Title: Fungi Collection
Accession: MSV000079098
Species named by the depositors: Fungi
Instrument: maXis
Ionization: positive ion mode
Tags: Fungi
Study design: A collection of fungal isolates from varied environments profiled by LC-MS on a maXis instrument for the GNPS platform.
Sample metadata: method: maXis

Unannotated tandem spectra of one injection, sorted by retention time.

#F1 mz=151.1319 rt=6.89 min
strong (>30%): 134.094 135.104
medium (5-30%): 117.075 120.080 136.105 138.014 138.086
weak (<5%): 139.017

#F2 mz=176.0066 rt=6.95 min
strong (>30%): 97.995 107.000 116.005 137.000 146.005
medium (5-30%): 89.975 98.984 99.988 101.006 107.999 108.998 116.999 125.011 136.932 137.995 138.982 139.006 147.007 147.999
weak (<5%): 138.955

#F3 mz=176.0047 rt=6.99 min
strong (>30%): 97.995 106.999 116.005 137.000 146.006
medium (5-30%): 98.989 99.058 99.988 107.996 117.001 118.002 125.009 137.997 138.995 147.003 147.997 160.086
weak (<5%): 101.005 108.991

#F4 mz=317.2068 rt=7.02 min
strong (>30%): 162.972 180.983 240.983 317.206
medium (5-30%): 148.958 163.973 164.968 181.042 181.977 206.077 241.994

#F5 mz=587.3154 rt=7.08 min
strong (>30%): 281.172
medium (5-30%): 121.000 137.054 153.048 153.125 156.105 205.087 207.136 282.177 283.169 307.145 353.146 529.515 560.500
weak (<5%): 161.108 238.089 283.147 511.507 559.537

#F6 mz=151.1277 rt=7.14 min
strong (>30%): 134.095 135.103
medium (5-30%): 94.072 107.075 120.077 129.017 130.018 133.074 136.108 137.101 138.014 139.014 151.129

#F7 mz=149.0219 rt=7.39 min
strong (>30%): 134.098 135.104
medium (5-30%): 120.081 121.033 136.106 138.020 149.025
weak (<5%): 91.050 105.954 107.074 108.016 119.057 122.096 139.015 146.972

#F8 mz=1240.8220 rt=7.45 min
strong (>30%): 1240.834
medium (5-30%): 609.371
weak (<5%): 609.334 628.871 1219.857 1220.858

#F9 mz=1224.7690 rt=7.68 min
strong (>30%): 623.376 624.379
medium (5-30%): 625.383 1224.774
weak (<5%): 156.106 166.122 184.070 194.112 199.132 212.116 224.161 298.203 426.323 601.372 614.406 620.888 622.356 626.380 629.396 822.600 823.530 1174.182 1219.712 1219.842 1220.795 1220.863 1221.836 1221.891

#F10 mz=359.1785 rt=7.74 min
strong (>30%): 359.181
medium (5-30%): 175.147 223.085 242.099 250.133 265.110 265.130 265.242 272.147 283.129 285.087 301.142 311.175 320.165 320.678 320.731 320.773 329.173 329.671 330.175 338.184 338.677 353.202

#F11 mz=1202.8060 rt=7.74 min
strong (>30%): 573.397 601.392 602.399
medium (5-30%): 275.172 276.184 323.224 324.227 341.224 388.255 406.270 425.281 425.312 426.323 446.292 454.326 474.288 475.300 574.393 575.404 603.398
weak (<5%): 194.115 210.133 299.232 354.286 407.248 407.285 675.459 963.694

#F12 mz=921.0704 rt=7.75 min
strong (>30%): 620.368 620.880 621.381 621.880
medium (5-30%): 564.860 612.859 613.839 613.886 614.870 618.405 619.218 620.248 621.185 621.752 622.386 622.408 622.860 623.377 624.322 624.384 625.386 677.962 921.067
weak (<5%): 612.337 789.994

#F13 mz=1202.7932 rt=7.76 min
strong (>30%): 601.395 602.392
medium (5-30%): 100.109 142.087 184.128 199.139 210.148 224.160 269.159 275.175 299.211 323.235 368.293 388.244 397.286 406.261 425.312 446.261 446.300 474.288 524.378 567.390 573.393 574.400 623.374 675.487 693.476 1184.833

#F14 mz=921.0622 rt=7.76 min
strong (>30%): 620.368 620.879 620.891 621.395 621.896 623.364
medium (5-30%): 299.228 307.143 318.260 466.261 543.349 612.358 612.871 620.305 621.177 621.612 622.313 622.362 622.422 622.867 622.913 624.301 624.360 624.378 625.373 921.051

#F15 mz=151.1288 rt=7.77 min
strong (>30%): 134.095 135.104
medium (5-30%): 120.080 136.105 151.128
weak (<5%): 94.067 107.068 121.090 134.980 138.024

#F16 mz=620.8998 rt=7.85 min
strong (>30%): 307.152 620.903
medium (5-30%): 154.076 155.035 161.060 205.084 210.150 221.077 224.157 233.083 251.110 289.128 308.155 337.269 367.736 460.299 488.328 510.289 537.289 550.856 551.377 564.856 565.361 566.329 566.845 567.293 601.385 611.894

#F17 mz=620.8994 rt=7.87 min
strong (>30%): 564.848 565.348 620.901
medium (5-30%): 100.102 205.078 210.142 224.159 233.111 289.143 293.209 307.148 308.146 337.270 341.303 422.770 437.805 487.293 529.309 544.367 550.839 551.358 551.861 555.866 565.868 601.375 611.893 612.389 612.898

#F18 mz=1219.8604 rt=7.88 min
strong (>30%): 224.168 613.882 620.886 621.381 621.402 1202.732 1202.857 1203.790 1203.865
medium (5-30%): 142.087 156.100 210.129 210.158 224.144 255.210 298.195 322.219 354.266 397.276 443.327 606.917 614.896 621.914 623.364 624.385 691.434 1204.841 1205.722

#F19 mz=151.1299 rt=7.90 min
strong (>30%): 134.095 135.102 151.128
medium (5-30%): 108.013 120.080 121.086 131.009 136.106 137.106 149.001 149.116
weak (<5%): 101.122

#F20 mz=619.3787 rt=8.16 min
strong (>30%): 289.147 307.148
medium (5-30%): 109.101 153.126 155.034 181.053 195.062 210.139 224.159 233.118 266.159 308.162 438.248 488.308 488.754 522.310 522.822 548.835 550.868 551.362 551.845 564.863 565.341 566.363 602.399 608.447 611.862 616.884

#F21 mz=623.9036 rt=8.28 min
strong (>30%): 620.903 621.406 621.885
medium (5-30%): 135.119 154.079 210.150 307.138 319.205 329.133 341.290 374.719 460.780 481.301 488.827 537.363 550.868 564.845 565.363 565.809 565.845 566.347 611.903 612.427 612.868 614.869 621.564 622.401 623.897

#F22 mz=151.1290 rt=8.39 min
strong (>30%): 134.095 135.103
medium (5-30%): 120.083 136.105 151.130
weak (<5%): 106.067 107.063 107.074 108.079 121.086 137.106 148.100

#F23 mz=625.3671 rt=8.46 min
strong (>30%): 319.220 329.133
medium (5-30%): 174.998 285.141 320.226 330.135 331.130 623.387
weak (<5%): 176.004 279.240 286.122 321.194 321.229 332.153 335.189 347.149 353.189 621.888 622.373 623.306

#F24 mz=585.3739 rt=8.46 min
strong (>30%): 153.126 155.032 306.274 307.151
medium (5-30%): 97.063 125.100 133.091 135.117 154.127 156.036 173.121 181.046 193.047 197.037 205.090 205.125 225.133 233.108 271.136 289.141 297.225 308.158 324.287 425.267 426.275 531.305 567.343 585.368

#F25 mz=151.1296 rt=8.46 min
strong (>30%): 134.097 135.103
medium (5-30%): 120.080 136.108 151.129
weak (<5%): 99.011 103.054 104.047 106.060 107.065 121.087 122.057 122.095 132.079 136.833

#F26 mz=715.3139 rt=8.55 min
strong (>30%): 581.235 637.302 638.305
medium (5-30%): 133.088 239.038 337.025 338.024 393.051 393.088 395.078 469.106 470.108 525.154 525.187 526.160 527.188 582.225 583.240 639.281 639.315 640.283 699.483 712.410

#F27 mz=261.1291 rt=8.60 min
strong (>30%): 261.130
medium (5-30%): 181.157 212.951

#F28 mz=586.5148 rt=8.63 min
strong (>30%): 306.279
medium (5-30%): 153.126 155.031 193.036 197.039 302.205 307.144 307.278 308.155 324.275 325.292 426.278 567.353 584.340 584.455 586.510

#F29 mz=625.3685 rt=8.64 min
strong (>30%): 329.135
medium (5-30%): 174.999 203.020 221.029 285.142 286.165 319.226 320.229 330.138 331.144 347.119 623.372
weak (<5%): 176.005 301.207 329.044

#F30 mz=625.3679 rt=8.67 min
strong (>30%): 329.134
medium (5-30%): 174.998 285.146 286.125 319.222 330.140 347.140 623.381
weak (<5%): 175.994 216.982 221.039 331.141 622.869 623.334 625.376

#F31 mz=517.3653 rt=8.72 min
strong (>30%): 177.086 371.237
medium (5-30%): 178.090 179.100 191.108 193.117 194.125 207.097 223.125 253.141 295.186 296.196 325.193 326.194 367.241 368.246 372.246 413.283 414.254 443.296 444.311 485.312
weak (<5%): 208.099 283.148 285.167 337.234 369.236 444.280

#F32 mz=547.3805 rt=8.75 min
strong (>30%): 177.087 207.098 295.185 325.193 371.237
medium (5-30%): 178.091 193.117 223.129 224.125 249.128 253.137 254.073 296.181 299.162 326.195 337.212 341.226 355.217 367.237 368.200 368.242 401.283 413.278 414.294 443.302 444.299 461.311 485.339

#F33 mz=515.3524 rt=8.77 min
strong (>30%): 177.087 371.234
medium (5-30%): 179.100 193.116 194.122 207.102 223.125 253.129 295.156 295.190 325.194 337.216 367.235 368.241 372.208 372.247 413.266 413.291 443.265 444.334 461.290 485.314
weak (<5%): 191.103

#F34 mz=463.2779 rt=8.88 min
strong (>30%): 463.275
medium (5-30%): 95.085 355.229 356.225
weak (<5%): 461.280

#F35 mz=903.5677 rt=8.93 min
strong (>30%): 463.278 464.281
medium (5-30%): 153.125 355.217 899.577 899.720 901.729 903.568
weak (<5%): 464.185 465.270 595.379 617.535

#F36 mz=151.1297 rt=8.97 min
strong (>30%): 134.096 135.104
medium (5-30%): 120.080 136.109 151.129
weak (<5%): 49.005 94.061 106.056 108.079 118.066 122.096 123.102 133.941 134.009 135.176 138.832 148.115 149.115

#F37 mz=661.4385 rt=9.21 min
strong (>30%): 153.124 155.035 307.154
medium (5-30%): 97.066 135.121 149.058 154.125 165.095 178.066 189.092 191.052 197.025 197.047 205.076 233.101 234.117 251.125 271.131 289.147 307.211 308.158 325.140 405.206 659.408 659.531
weak (<5%): 489.337 659.484

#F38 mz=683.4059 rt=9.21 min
strong (>30%): 329.131
medium (5-30%): 174.989 278.108 330.135 377.249 378.237

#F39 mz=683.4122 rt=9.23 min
strong (>30%): 329.135
medium (5-30%): 174.998 330.095 330.141 375.221 377.256 378.240
weak (<5%): 176.006

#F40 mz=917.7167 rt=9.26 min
strong (>30%): 173.137 317.206 635.472 637.491 639.512 677.960 789.994 913.748 915.709 917.705
medium (5-30%): 619.516

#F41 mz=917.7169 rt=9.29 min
strong (>30%): 147.118 245.201 265.255 317.182 319.220 638.446 677.924 789.946 790.001 884.716 913.510 913.678 914.769 915.594 915.678 917.719

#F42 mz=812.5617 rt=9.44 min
strong (>30%): 150.127
medium (5-30%): 151.130 531.399 809.551

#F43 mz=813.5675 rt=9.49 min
strong (>30%): 150.125 151.129
medium (5-30%): 134.093 512.405 810.523 811.575 813.575
weak (<5%): 135.107

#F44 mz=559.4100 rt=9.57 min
strong (>30%): 177.087 193.116 295.186 413.283 455.330
medium (5-30%): 178.090 179.103 194.121 207.097 223.131 296.185 311.219 325.195 337.230 367.243 368.254 409.288 414.273 456.337 485.339 486.349
weak (<5%): 191.106 221.109 249.139 253.141 338.227 410.288 457.341

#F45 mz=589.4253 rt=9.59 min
strong (>30%): 177.088 193.120
medium (5-30%): 178.086 194.125 207.099 223.131 253.137 265.178 295.185 296.190 325.198 337.225 341.223 367.240 368.241 383.265 397.249 413.283 414.282 443.301 455.328 456.346 485.336 486.330
weak (<5%): 224.132 249.147 338.233 527.351

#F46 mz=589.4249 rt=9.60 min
strong (>30%): 177.086 413.285
medium (5-30%): 178.084 193.119 194.117 207.094 223.126 253.140 265.173 295.187 296.194 325.195 337.232 341.230 367.236 455.336 485.339
weak (<5%): 179.099 191.099 296.167 338.238 342.239 368.259 414.290 443.297 456.334 486.326 527.374

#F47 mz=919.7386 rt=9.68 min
strong (>30%): 317.210 677.897 677.992 916.655 917.685 917.732
medium (5-30%): 319.221 917.605

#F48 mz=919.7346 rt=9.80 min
strong (>30%): 319.220 337.262 637.435 639.503 789.970 915.681 916.683 917.658 917.717

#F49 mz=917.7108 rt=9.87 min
strong (>30%): 326.886 603.541 635.474 637.443 639.479 640.461 677.917 677.991 789.974 914.685 914.743 915.660 915.719 917.708

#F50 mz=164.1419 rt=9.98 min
strong (>30%): 164.143
medium (5-30%): 134.094 135.103 136.102 148.107 149.122 162.130

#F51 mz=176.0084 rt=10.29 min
strong (>30%): 97.995 107.000 116.005 137.000 146.007
medium (5-30%): 90.980 101.001 107.999 108.996 117.004 118.003 118.119 118.945 119.913 120.006 125.012 126.001 137.994 139.002 139.054 147.003 148.006 168.990
